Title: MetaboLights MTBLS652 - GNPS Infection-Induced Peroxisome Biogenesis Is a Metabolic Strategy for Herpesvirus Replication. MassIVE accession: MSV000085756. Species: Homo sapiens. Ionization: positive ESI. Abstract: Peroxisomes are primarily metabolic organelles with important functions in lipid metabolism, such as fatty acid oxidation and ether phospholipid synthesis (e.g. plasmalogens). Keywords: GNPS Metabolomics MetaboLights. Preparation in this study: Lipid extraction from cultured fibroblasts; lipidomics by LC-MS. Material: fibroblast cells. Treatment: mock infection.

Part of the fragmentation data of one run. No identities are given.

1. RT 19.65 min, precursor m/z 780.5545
big peaks (over 40%): [478.1809 496.1234 524.1722 720.0961 721.1339]
mid-size peaks (10 to 40%): [541.9633 597.1896 639.1863 698.8313 719.1587]

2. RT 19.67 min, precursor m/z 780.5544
big peaks (over 40%): [478.1616 496.1115 524.1419 720.1800 721.2137]
mid-size peaks (10 to 40%): [542.0353 596.4390 597.2734 617.0110]
small peaks (up to 10%): [638.2687]

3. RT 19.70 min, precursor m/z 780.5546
big peaks (over 40%): [478.1515 496.0825 524.1179 720.1935]
mid-size peaks (10 to 40%): [496.7391 542.0020 596.7565]
small peaks (up to 10%): [494.2969 526.1941 721.2558]

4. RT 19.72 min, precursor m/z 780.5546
big peaks (over 40%): [478.0972 496.0981 524.1617 720.0992]
mid-size peaks (10 to 40%): [542.1034 597.1528 718.7847 721.1362]
small peaks (up to 10%): [526.1711 761.8132]

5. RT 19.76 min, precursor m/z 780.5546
big peaks (over 40%): [478.1198 496.1477 524.2011]
mid-size peaks (10 to 40%): [542.0718 720.1813 721.0350]
small peaks (up to 10%): [526.1348 596.5250 617.0421 719.3301]

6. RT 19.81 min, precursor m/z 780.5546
big peaks (over 40%): [478.1885 496.1541 524.1579]
mid-size peaks (10 to 40%): [542.0983 596.2365 597.3734 720.0794 720.9543]
small peaks (up to 10%): [638.3973 721.4913]

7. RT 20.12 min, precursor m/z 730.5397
big peaks (over 40%): [680.6000]
mid-size peaks (10 to 40%): [236.9547 474.1674]
small peaks (up to 10%): [310.9218 478.3080 492.1265 496.1342 681.1381]

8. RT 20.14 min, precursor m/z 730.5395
big peaks (over 40%): [680.6244]
mid-size peaks (10 to 40%): [236.9361 474.1730 478.1263]
small peaks (up to 10%): [492.0602 496.1209 679.9129]

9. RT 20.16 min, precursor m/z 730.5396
big peaks (over 40%): [680.6114]
mid-size peaks (10 to 40%): [236.9497 474.1239 478.1335]
small peaks (up to 10%): [310.9902 492.0979 496.0792 547.2468]

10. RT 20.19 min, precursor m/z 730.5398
big peaks (over 40%): [680.6688]
mid-size peaks (10 to 40%): [236.9253 474.0594 478.1306 680.1038]
small peaks (up to 10%): [476.0622 492.1890 496.0370]

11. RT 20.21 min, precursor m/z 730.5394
big peaks (over 40%): [680.6385]
mid-size peaks (10 to 40%): [236.9628 474.0993 478.1465]
small peaks (up to 10%): [311.0757 492.0386 496.1910]

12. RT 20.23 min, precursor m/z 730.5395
big peaks (over 40%): [680.6475]
mid-size peaks (10 to 40%): [236.9194 474.0803 478.2105]
small peaks (up to 10%): [492.1612 496.1960]

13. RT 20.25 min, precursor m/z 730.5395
big peaks (over 40%): [680.6219]
mid-size peaks (10 to 40%): [236.9614 474.0912]
small peaks (up to 10%): [310.9189 478.2277 492.0499 496.0204]

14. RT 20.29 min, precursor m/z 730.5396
big peaks (over 40%): [680.6255]
mid-size peaks (10 to 40%): [236.9050 474.1943]
small peaks (up to 10%): [310.8213 370.9286 478.3030 492.2708 496.1743]

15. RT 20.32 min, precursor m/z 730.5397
big peaks (over 40%): [680.6674]
mid-size peaks (10 to 40%): [236.9242 474.0453 478.1774]
small peaks (up to 10%): [492.1256 496.1199 679.9991]

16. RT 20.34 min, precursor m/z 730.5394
big peaks (over 40%): [680.5856]
mid-size peaks (10 to 40%): [236.9384 474.1548]
small peaks (up to 10%): [478.3232 492.1155 496.1953 681.1990]

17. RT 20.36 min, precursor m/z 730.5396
big peaks (over 40%): [680.7593]
mid-size peaks (10 to 40%): [236.9235 478.1748 680.1971]
small peaks (up to 10%): [310.9822 474.1495 492.2320 496.2227]

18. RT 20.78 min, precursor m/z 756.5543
big peaks (over 40%): [474.1670 492.0144 504.1941 522.1605 615.2228]
mid-size peaks (10 to 40%): [478.2007 496.1819 500.2574 518.0841 573.3221]

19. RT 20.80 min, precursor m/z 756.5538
big peaks (over 40%): [474.3094 492.0491 500.1388 504.1440 522.0942]
mid-size peaks (10 to 40%): [478.1979 573.2230 615.2248 695.9964 697.1024]

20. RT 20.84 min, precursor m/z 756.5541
big peaks (over 40%): [474.1920 492.1711 504.0929 522.2410 615.1628 696.3055]
mid-size peaks (10 to 40%): [478.2866 496.0174 500.2185 572.9916]

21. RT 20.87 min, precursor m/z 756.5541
big peaks (over 40%): [474.0406 492.1392 496.1626 500.1395 504.2682 522.1176 615.3279 696.1447 697.0490]
mid-size peaks (10 to 40%): [614.8201]

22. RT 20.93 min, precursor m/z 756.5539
big peaks (over 40%): [504.1226 615.3311 696.0082 697.1627]
mid-size peaks (10 to 40%): [478.0731 492.2940 496.2433 500.4611 518.0511 522.2618]

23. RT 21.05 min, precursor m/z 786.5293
big peaks (over 40%): [601.1873]
mid-size peaks (10 to 40%): [341.1132 645.3215 688.3044 743.0643]
small peaks (up to 10%): [768.7938]

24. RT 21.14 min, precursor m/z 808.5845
big peaks (over 40%): [504.2400 526.2417 544.1382 667.1757]
mid-size peaks (10 to 40%): [496.7867 522.2444 528.2567 554.2198 569.4949 570.0302]

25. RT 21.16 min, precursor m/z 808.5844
big peaks (over 40%): [504.2441 522.1157 526.1498]
mid-size peaks (10 to 40%): [478.0899 528.4973 544.2976 570.1255 625.2467 667.3370]
small peaks (up to 10%): [569.0660]

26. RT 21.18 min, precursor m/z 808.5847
big peaks (over 40%): [504.1369 522.1468 526.1925]
mid-size peaks (10 to 40%): [339.1837 478.1338 494.1327 544.0511 570.0826 625.3201 667.1567]

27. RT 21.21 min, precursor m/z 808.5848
big peaks (over 40%): [504.1420 522.1683 526.1998]
mid-size peaks (10 to 40%): [477.9428 543.9971 667.3055]
small peaks (up to 10%): [528.1823 568.1523 570.0774 570.6321]

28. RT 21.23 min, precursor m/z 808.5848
big peaks (over 40%): [504.1904 522.0452 526.1728 544.0737]
mid-size peaks (10 to 40%): [478.3059 528.6537 551.9937 570.1392 625.1851 667.5535]

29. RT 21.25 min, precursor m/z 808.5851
big peaks (over 40%): [504.1906 522.1807 526.2368]
mid-size peaks (10 to 40%): [478.1954 544.1153 570.0709]
small peaks (up to 10%): [494.3044 552.1391 623.3579 667.1437]

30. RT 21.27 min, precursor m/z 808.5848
big peaks (over 40%): [504.1680 522.2163 526.1675]
mid-size peaks (10 to 40%): [478.3444 544.1565 551.3800 552.3142 570.1808 625.2750 791.9500]

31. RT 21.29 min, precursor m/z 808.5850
big peaks (over 40%): [504.1697 522.1660 526.1555]
mid-size peaks (10 to 40%): [478.3334 570.2006 623.3871 625.1701]
small peaks (up to 10%): [520.2504 543.9772 550.9991]

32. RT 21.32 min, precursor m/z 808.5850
big peaks (over 40%): [478.1233 504.2354 522.1677 526.2161]
mid-size peaks (10 to 40%): [339.2422 544.1761 552.0127 570.1207 625.2497]
small peaks (up to 10%): [667.2175]

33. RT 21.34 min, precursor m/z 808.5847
big peaks (over 40%): [504.2514 522.2523 526.1105]
mid-size peaks (10 to 40%): [478.2266 544.3392 552.1363 569.9215]
small peaks (up to 10%): [448.0081 625.3326 666.7826]

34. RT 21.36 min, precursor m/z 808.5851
big peaks (over 40%): [504.1757 522.2508 526.1465]
mid-size peaks (10 to 40%): [521.7213 544.2143 570.0109 570.5186 625.3703]
small peaks (up to 10%): [478.2867 552.2096]

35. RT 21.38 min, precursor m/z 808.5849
big peaks (over 40%): [504.1799 522.1397 526.1735]
mid-size peaks (10 to 40%): [478.2892 543.9442 570.2547 625.5204]
small peaks (up to 10%): [552.2128 666.8223 749.2224]

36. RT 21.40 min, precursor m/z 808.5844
big peaks (over 40%): [504.0500 522.1520 526.1959]
mid-size peaks (10 to 40%): [269.1790 478.2504 551.3223 570.1660 625.1849]
small peaks (up to 10%): [544.1050 552.0955]

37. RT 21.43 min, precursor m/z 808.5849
big peaks (over 40%): [504.2124 522.2077 526.1383]
mid-size peaks (10 to 40%): [447.7711 478.1552 521.6230 544.1465 552.1461 625.2570]
small peaks (up to 10%): [570.3227]

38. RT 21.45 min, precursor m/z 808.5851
big peaks (over 40%): [522.1492 526.1536]
mid-size peaks (10 to 40%): [444.9781 478.2827 504.2911 544.0658 552.2476 570.1902 625.2744]
small peaks (up to 10%): [789.9822]

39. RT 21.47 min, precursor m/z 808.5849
big peaks (over 40%): [504.1847 522.1906 526.1970 552.1174]
mid-size peaks (10 to 40%): [478.2739 496.2101 543.8322 554.0701 570.1691 625.3029]

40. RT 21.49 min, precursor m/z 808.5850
big peaks (over 40%): [504.1103 522.1724 526.2903]
mid-size peaks (10 to 40%): [478.2293 496.1236 543.9707 552.2223 570.2025]
small peaks (up to 10%): [625.4506 748.2047]

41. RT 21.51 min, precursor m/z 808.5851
big peaks (over 40%): [504.2065 522.1999 526.1912]
mid-size peaks (10 to 40%): [338.9449 478.2771 496.3672 544.0818 552.1269 570.1606 625.2173]

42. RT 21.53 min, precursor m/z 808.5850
big peaks (over 40%): [522.1295 526.1454]
mid-size peaks (10 to 40%): [478.1252 496.1897 504.2402 544.2023 552.0432 570.0658 625.4275]
small peaks (up to 10%): [503.7332]

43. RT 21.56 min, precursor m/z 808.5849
big peaks (over 40%): [504.2798 522.1417 526.1537]
mid-size peaks (10 to 40%): [478.2520 544.1089 552.0058 569.9855 625.2846]
small peaks (up to 10%): [623.3087 761.9296]

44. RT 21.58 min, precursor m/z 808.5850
big peaks (over 40%): [478.1240 504.2422 522.1484 526.0670 552.2585]
mid-size peaks (10 to 40%): [496.0751 544.1221 570.2487]
small peaks (up to 10%): [313.1852 623.3737]

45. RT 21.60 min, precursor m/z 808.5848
big peaks (over 40%): [522.1120 526.1761]
mid-size peaks (10 to 40%): [478.4317 496.0914 504.2317 552.0157 570.3327 625.0042]
small peaks (up to 10%): [543.9414 747.4629]

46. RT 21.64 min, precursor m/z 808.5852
big peaks (over 40%): [478.2603 504.2930 522.1568 526.2227]
mid-size peaks (10 to 40%): [496.0332 544.1518 552.3613 570.1292 625.1996]
small peaks (up to 10%): [445.2555]

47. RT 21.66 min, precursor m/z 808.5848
big peaks (over 40%): [504.1768 522.3323 526.1506 552.2200]
mid-size peaks (10 to 40%): [478.3348 495.9984 496.5361 544.1548 570.1281 625.2187]

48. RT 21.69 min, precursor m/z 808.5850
big peaks (over 40%): [504.2579 522.2348 526.1864]
mid-size peaks (10 to 40%): [478.1092 496.1840 544.1730 551.9799 569.9872 625.4421 667.2029]

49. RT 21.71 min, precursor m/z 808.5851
big peaks (over 40%): [504.1689 522.0849 526.0717]
mid-size peaks (10 to 40%): [478.2837 544.0753 552.1857 570.2106 625.3123]
small peaks (up to 10%): [495.8068 554.1968]

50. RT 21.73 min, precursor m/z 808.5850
big peaks (over 40%): [504.2951 522.1876 526.3024]
mid-size peaks (10 to 40%): [496.1887 544.1414 552.0652 570.3107 624.9822 748.2202]
small peaks (up to 10%): [478.4760]

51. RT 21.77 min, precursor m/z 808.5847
big peaks (over 40%): [504.1189 522.1757 526.1672 544.0842 552.3038 625.4261]
mid-size peaks (10 to 40%): [478.1835 496.2446 570.1848]
small peaks (up to 10%): [521.3469]

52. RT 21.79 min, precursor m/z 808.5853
big peaks (over 40%): [504.2114 522.2636 526.1604]
mid-size peaks (10 to 40%): [478.0853 544.1410 552.2381 570.0096]
small peaks (up to 10%): [476.8523 625.0825 625.6131]

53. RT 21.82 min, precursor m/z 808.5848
big peaks (over 40%): [504.2016 522.3702 526.1451 570.2115]
mid-size peaks (10 to 40%): [478.1500 496.0700 521.6954 544.0673 552.2490 625.3370]

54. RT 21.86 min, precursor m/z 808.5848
big peaks (over 40%): [504.2017 522.1946 526.1627 570.1859]
mid-size peaks (10 to 40%): [478.2262 544.0461 552.2029 748.3607]
small peaks (up to 10%): [474.2310 624.2985]

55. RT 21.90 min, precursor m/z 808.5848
big peaks (over 40%): [522.2733 526.1840]
mid-size peaks (10 to 40%): [478.2862 504.2244 544.1424 552.2166 570.2783 625.0585]
small peaks (up to 10%): [748.1412 790.6537]

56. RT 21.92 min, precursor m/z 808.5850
big peaks (over 40%): [504.2616 522.1460 526.1981]
mid-size peaks (10 to 40%): [478.1013 496.1261 544.2310 552.1407 570.1721 625.2139]
small peaks (up to 10%): [503.6626]

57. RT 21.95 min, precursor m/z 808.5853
big peaks (over 40%): [522.2322 526.0781]
mid-size peaks (10 to 40%): [478.3278 504.1380 543.9470 552.2621 625.3328]
small peaks (up to 10%): [493.0310 496.1539 666.4340]

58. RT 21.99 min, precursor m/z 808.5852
big peaks (over 40%): [478.2048 504.2091 522.1686 526.1459]
mid-size peaks (10 to 40%): [496.0973 543.8735 552.1731 625.0500 747.9917 748.6877]

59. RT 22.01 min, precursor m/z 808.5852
big peaks (over 40%): [504.2264 522.2288 526.0748 544.0568 552.0773]
mid-size peaks (10 to 40%): [477.9979 478.5038 496.2974 570.1587 667.2928]

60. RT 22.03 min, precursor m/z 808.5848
big peaks (over 40%): [504.1028 522.0348 526.1079]
mid-size peaks (10 to 40%): [478.1759 496.4023 544.1312 552.2477 570.1620 747.6538 748.9062]

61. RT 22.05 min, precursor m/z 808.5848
big peaks (over 40%): [504.2479 522.1201 526.0846]
mid-size peaks (10 to 40%): [478.1366 496.3546 544.3113 552.1581 625.2791 748.0617 749.1366]

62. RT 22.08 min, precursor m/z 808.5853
big peaks (over 40%): [478.0745 496.2531 504.2665 522.1698 526.0919 544.0190 552.0779 748.2717]
mid-size peaks (10 to 40%): [625.1953 790.3794]

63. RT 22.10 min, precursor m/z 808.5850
big peaks (over 40%): [504.2818 522.1418 526.0983 552.2524]
mid-size peaks (10 to 40%): [478.0464 496.0443 544.1057 570.3334 747.9708 749.2549]

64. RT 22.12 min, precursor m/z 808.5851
big peaks (over 40%): [478.1247 496.1177 504.2997 522.1001 526.2134 552.2947 748.2503]
mid-size peaks (10 to 40%): [544.1501 570.2152 625.1053]

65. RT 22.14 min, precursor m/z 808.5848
big peaks (over 40%): [504.1703 522.2079 526.1292 748.1493]
mid-size peaks (10 to 40%): [478.1332 496.1939 544.2211 552.3773 625.2740 749.0223]

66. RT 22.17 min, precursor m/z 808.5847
big peaks (over 40%): [504.1154 522.1345 526.1259 552.1580 748.5919]
mid-size peaks (10 to 40%): [478.3533 496.0604 544.1487 748.0385 749.3160]

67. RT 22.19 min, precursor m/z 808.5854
big peaks (over 40%): [504.1870 522.2135 526.2245 748.0896]
mid-size peaks (10 to 40%): [478.2937 496.1144 544.1350 552.1320 625.3442 749.1408]

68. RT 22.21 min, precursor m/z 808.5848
big peaks (over 40%): [478.1204 522.1297 526.2651 544.0924 552.4712 625.5623 748.2222 749.1236]
mid-size peaks (10 to 40%): [504.3821 790.3400]

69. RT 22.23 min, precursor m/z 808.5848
big peaks (over 40%): [504.2841 522.1418 526.2797]
mid-size peaks (10 to 40%): [478.3166 496.2496 544.2009 552.1288 625.2297 748.3455 749.2339]

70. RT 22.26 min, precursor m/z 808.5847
big peaks (over 40%): [504.1167 522.1711 526.2606 552.1765 748.1469 749.2849]
mid-size peaks (10 to 40%): [478.3766 504.7494 544.2586 570.2199]

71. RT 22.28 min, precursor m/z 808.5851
big peaks (over 40%): [504.2079 522.2252 526.1461 748.1681 749.1791]
mid-size peaks (10 to 40%): [478.2981 544.2727 552.3409 570.0869 625.2101]

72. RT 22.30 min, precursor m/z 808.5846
big peaks (over 40%): [504.2733 522.2449 526.1481 544.1957 749.0953]
mid-size peaks (10 to 40%): [478.1879 495.8446 570.4088 625.2542 748.1907]

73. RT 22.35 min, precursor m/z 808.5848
big peaks (over 40%): [504.2628 526.0444 749.2036]
mid-size peaks (10 to 40%): [478.2469 503.6642 521.9425 522.4525 625.4413 747.6911 748.2421]

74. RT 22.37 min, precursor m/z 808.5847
big peaks (over 40%): [504.1783 522.2294 526.2443 749.2490]
mid-size peaks (10 to 40%): [478.6567 544.4216 552.0541 747.8948 790.4646]
small peaks (up to 10%): [478.1540]

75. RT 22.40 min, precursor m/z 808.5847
big peaks (over 40%): [504.2322 522.1650 526.2623 749.0940]
mid-size peaks (10 to 40%): [404.2754 478.3820 552.1552 624.1722 748.0062 748.5806]

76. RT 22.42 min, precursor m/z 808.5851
big peaks (over 40%): [522.2066 526.2398 625.2106]
mid-size peaks (10 to 40%): [478.1956 504.2379 521.6554 544.2324 552.1730 748.2138 749.1724]

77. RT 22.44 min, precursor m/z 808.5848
big peaks (over 40%): [478.0869 504.2628 522.2758 526.1565 544.1874 552.1861 748.3119 749.1823]
mid-size peaks (10 to 40%): [570.1796 625.1295]

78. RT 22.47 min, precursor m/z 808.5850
big peaks (over 40%): [504.1460 522.0936 526.3031 748.1292]
mid-size peaks (10 to 40%): [478.2834 496.2638 524.3132 570.1269 748.8656 749.4413]

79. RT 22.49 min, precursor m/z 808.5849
big peaks (over 40%): [522.2247 524.1232 526.2012 748.1094 749.1096]
mid-size peaks (10 to 40%): [496.1930 504.2044 544.0777 552.0040 625.2192]

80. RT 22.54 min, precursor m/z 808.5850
big peaks (over 40%): [522.1390 524.2313 526.2936 748.1216 749.0499]
mid-size peaks (10 to 40%): [504.4043 506.3007 570.1654 623.1519 625.2459]

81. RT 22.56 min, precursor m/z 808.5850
big peaks (over 40%): [524.1815 526.1879 747.9391 749.1302]
mid-size peaks (10 to 40%): [478.2366 506.2503 522.2195 570.3842 625.3571 748.5348]

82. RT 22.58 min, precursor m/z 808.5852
big peaks (over 40%): [524.2277 748.2758 749.1501]
mid-size peaks (10 to 40%): [478.1821 504.2349 506.3661 522.2411 525.9694 526.4954 625.0650]

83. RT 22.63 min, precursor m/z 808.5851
big peaks (over 40%): [524.1661]
mid-size peaks (10 to 40%): [504.1031 506.0996 522.2458 526.1849 570.1740 625.2808 748.1574 749.2358 790.0977]

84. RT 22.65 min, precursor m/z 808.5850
big peaks (over 40%): [524.2690 748.1879]
mid-size peaks (10 to 40%): [504.2572 506.2625 522.0270 526.1519 625.4575 748.8966 749.4185]
small peaks (up to 10%): [523.6038]

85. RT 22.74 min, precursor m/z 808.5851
big peaks (over 40%): [524.1243]
mid-size peaks (10 to 40%): [504.3448 506.2871 526.0621 625.2635 748.0035 749.2432]
small peaks (up to 10%): [505.7740 542.0808 552.1635]

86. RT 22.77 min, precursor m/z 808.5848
big peaks (over 40%): [524.1307 748.1613]
mid-size peaks (10 to 40%): [506.2489 522.1855 526.1675 625.3716 749.1874]
small peaks (up to 10%): [478.1128 552.0693 790.3795]

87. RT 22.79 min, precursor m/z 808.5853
big peaks (over 40%): [524.1699 748.1479]
mid-size peaks (10 to 40%): [478.3437 506.1337 624.3008 749.4327]
small peaks (up to 10%): [522.3365 526.4578 625.2819 747.2888]

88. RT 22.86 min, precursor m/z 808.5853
big peaks (over 40%): [524.1409]
mid-size peaks (10 to 40%): [506.3867 526.1684 748.1697 749.3984]
small peaks (up to 10%): [478.0668 504.3153 570.2046 587.5186 623.8077]

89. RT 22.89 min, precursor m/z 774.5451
big peaks (over 40%): [390.1127]
mid-size peaks (10 to 40%): [292.1873 385.0673 756.1998]

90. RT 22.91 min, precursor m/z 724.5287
big peaks (over 40%): [364.1037]
mid-size peaks (10 to 40%): [266.2259 361.2072 390.0344 706.2187]
small peaks (up to 10%): [335.0459 336.0794 583.0439]

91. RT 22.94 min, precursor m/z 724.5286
big peaks (over 40%): [364.0748]
mid-size peaks (10 to 40%): [266.2340 361.0721 390.0687 706.3538]
small peaks (up to 10%): [335.1957 583.1970]

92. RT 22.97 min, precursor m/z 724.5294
big peaks (over 40%): [364.0722]
mid-size peaks (10 to 40%): [266.2173 361.0900 390.1318]
small peaks (up to 10%): [335.1360 583.1879 706.2733]

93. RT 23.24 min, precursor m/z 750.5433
big peaks (over 40%): [390.1055]
mid-size peaks (10 to 40%): [361.1166 609.1088]
small peaks (up to 10%): [292.2621 732.2858]

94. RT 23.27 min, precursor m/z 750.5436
big peaks (over 40%): [390.0894]
mid-size peaks (10 to 40%): [361.1820 609.1241]
small peaks (up to 10%): [292.1809 732.1907]

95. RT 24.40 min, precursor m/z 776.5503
big peaks (over 40%): [390.1158 591.2703]
mid-size peaks (10 to 40%): [387.1341]
small peaks (up to 10%): [292.1936 416.1434 635.1976 758.2432]

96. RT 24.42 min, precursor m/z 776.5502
big peaks (over 40%): [390.1095 591.2593]
mid-size peaks (10 to 40%): [387.1183]
small peaks (up to 10%): [292.1751 416.1008 635.1722 758.2471]

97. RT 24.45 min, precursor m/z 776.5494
big peaks (over 40%): [390.0954 591.2609]
mid-size peaks (10 to 40%): [387.1513]
small peaks (up to 10%): [292.1647 416.1043 635.2121 758.2146]

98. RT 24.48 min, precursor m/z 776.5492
big peaks (over 40%): [390.1259 591.2756]
mid-size peaks (10 to 40%): [387.1127]
small peaks (up to 10%): [292.2010 416.1277 635.1215 758.2253]

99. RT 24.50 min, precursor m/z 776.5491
big peaks (over 40%): [390.1186 591.2736]
mid-size peaks (10 to 40%): [387.1348]
small peaks (up to 10%): [292.1832 416.1483 635.2241 758.1624]

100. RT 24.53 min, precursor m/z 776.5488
big peaks (over 40%): [390.1114 591.2632]
mid-size peaks (10 to 40%): [387.1034 758.1729]
small peaks (up to 10%): [292.1676 416.0862 635.2086]
